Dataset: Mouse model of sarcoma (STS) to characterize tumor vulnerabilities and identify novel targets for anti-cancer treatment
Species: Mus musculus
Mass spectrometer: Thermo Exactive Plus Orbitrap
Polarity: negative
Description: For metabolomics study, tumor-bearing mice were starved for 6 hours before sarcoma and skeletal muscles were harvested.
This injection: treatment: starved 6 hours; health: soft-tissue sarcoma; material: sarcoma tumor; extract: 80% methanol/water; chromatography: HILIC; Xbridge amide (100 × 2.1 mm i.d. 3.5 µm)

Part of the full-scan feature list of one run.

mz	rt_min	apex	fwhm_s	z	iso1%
129.092	1.86	4.6e5	5	-	-
89.024	1.86	4.2e5	9	-	-
351.218	1.86	3.9e5	5	1	21
334.252	1.88	1.4e6	17	1	19
159.060	1.88	7.8e5	11	-	-
134.895	1.88	4.5e5	19	-	-
201.025	1.94	1.7e6	10	1	11
217.003	1.94	1.3e6	10	1	6
141.017	1.94	9.7e5	17	-	-
115.076	1.94	3.9e5	15	1	8
192.067	1.94	3.7e5	11	1	14
117.056	1.94	3.7e5	8	-	-
89.024	1.96	3.4e7	4	-	-
130.889	1.96	1.3e6	14	1	12
128.892	1.96	1.1e6	19	1	14
209.949	1.98	1.8e6	7	1	12
182.930	1.98	1.8e6	7	1	12
155.911	1.98	1.4e6	10	1	13
166.018	2.00	3.6e6	25	1	4
73.029	2.00	4.4e5	25	-	-
117.056	2.02	4.7e5	4	-	-
94.925	2.06	6.0e5	13	-	-
92.928	2.08	8.2e5	7	-	-
142.999	2.10	1.0e6	15	1	6
187.042	2.10	3.8e5	19	1	7
89.024	2.12	5.8e7	12	1	3
241.012	2.12	1.3e6	15	1	9
221.012	2.12	4.3e5	18	1	5
144.870	2.12	3.7e5	11	-	-
92.928	2.14	1.1e6	20	-	-
146.867	2.14	3.9e5	18	-	-
94.925	2.20	6.9e5	11	-	-
117.056	2.20	6.9e5	14	1	6
326.307	2.20	6.0e5	12	1	24
386.328	2.26	1.6e7	12	1	24
362.283	2.26	6.7e6	11	1	21
416.338	2.26	4.0e5	11	1	24
121.029	2.26	3.7e5	17	-	-
124.991	2.34	6.1e5	15	-	-
71.014	2.38	4.0e5	8	-	-
